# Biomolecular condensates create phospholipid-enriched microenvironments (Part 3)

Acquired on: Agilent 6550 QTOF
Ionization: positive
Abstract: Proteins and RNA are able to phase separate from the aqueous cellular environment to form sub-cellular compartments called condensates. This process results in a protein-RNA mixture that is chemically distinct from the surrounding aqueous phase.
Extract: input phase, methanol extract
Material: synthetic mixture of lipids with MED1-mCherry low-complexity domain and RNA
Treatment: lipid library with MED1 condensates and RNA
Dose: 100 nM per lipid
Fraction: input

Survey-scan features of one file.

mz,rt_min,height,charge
247.094,27.12,1.2e4,-
177.128,27.12,1.2e4,-
109.065,27.12,1.2e4,-
102.092,27.12,1.1e4,-
261.185,27.12,1.0e4,-
267.232,27.12,9.7e3,-
386.255,27.12,9.6e3,-
141.092,27.14,3.8e4,-
107.050,27.14,3.1e4,-
323.186,27.14,2.3e4,-
331.102,27.14,2.1e4,-
187.073,27.14,2.0e4,-
347.184,27.14,2.0e4,-
153.092,27.14,2.0e4,-
303.201,27.14,1.8e4,-
270.207,27.14,1.8e4,-
207.175,27.14,1.6e4,-
292.199,27.14,1.4e4,-
282.245,27.14,1.4e4,-
229.089,27.14,1.1e4,-
163.112,27.14,1.1e4,-
336.239,27.14,8.9e3,-
283.196,27.19,3.7e4,-
345.064,27.19,3.6e4,-
141.085,27.19,3.6e4,-
370.252,27.19,3.3e4,-
138.086,27.19,2.6e4,-
241.210,27.19,2.4e4,-
347.177,27.19,2.1e4,-
132.060,27.19,1.9e4,-
214.084,27.19,1.7e4,-
127.070,27.19,1.7e4,-
179.065,27.19,1.6e4,-
193.116,27.19,1.5e4,-
279.263,27.19,1.5e4,-
181.116,27.19,1.5e4,-
283.259,27.19,1.3e4,-
275.158,27.19,1.1e4,-
365.161,27.19,1.1e4,-
278.259,27.19,9.3e3,-
267.118,27.20,4.0e4,-
163.033,27.20,3.2e4,-
205.153,27.20,2.2e4,-
331.095,27.20,2.1e4,-
310.119,27.20,1.8e4,-
344.109,27.20,1.7e4,-
261.235,27.20,1.5e4,-
123.075,27.20,1.3e4,-
163.105,27.20,1.1e4,-
229.082,27.20,1.0e4,-
275.249,27.22,1.1e4,-
346.011,27.24,3.8e4,-
191.107,27.24,2.4e4,-
299.163,27.24,2.1e4,-
365.167,27.24,1.2e4,-
245.190,27.24,1.2e4,-
229.089,27.24,1.1e4,-
250.113,27.24,1.1e4,-
249.179,27.25,3.7e4,-
204.108,27.25,3.1e4,-
162.094,27.25,3.1e4,-
191.100,27.25,2.1e4,-
233.184,27.25,1.5e4,-
109.096,27.25,1.5e4,-
247.220,27.25,1.5e4,-
173.083,27.25,1.3e4,-
195.168,27.25,1.3e4,-
179.137,27.25,1.2e4,-
102.086,27.25,1.1e4,-
339.218,27.25,1.1e4,-
267.159,27.27,4.1e4,-
197.082,27.27,2.1e4,-
207.175,27.27,1.8e4,-
279.230,27.27,1.1e4,-
229.180,27.27,1.1e4,-
267.231,27.27,1.0e4,-
223.097,27.27,9.9e3,-
323.129,27.29,3.4e4,-
296.211,27.29,3.3e4,-
219.167,27.29,3.3e4,-
107.044,27.29,3.1e4,-
316.078,27.29,2.9e4,-
331.049,27.29,2.6e4,-
356.238,27.29,2.3e4,-
197.075,27.29,2.1e4,-
213.179,27.29,2.1e4,-
299.156,27.29,2.0e4,-
195.132,27.29,1.8e4,-
358.218,27.29,1.5e4,-
239.192,27.29,1.4e4,-
291.223,27.29,1.4e4,-
256.185,27.29,1.3e4,-
266.177,27.29,1.3e4,-
251.122,27.29,1.2e4,-
228.226,27.29,1.1e4,-
121.045,27.29,1.1e4,-
217.116,27.29,1.1e4,-
99.039,27.29,1.0e4,-
232.149,27.29,1.0e4,-
261.178,27.29,1.0e4,-
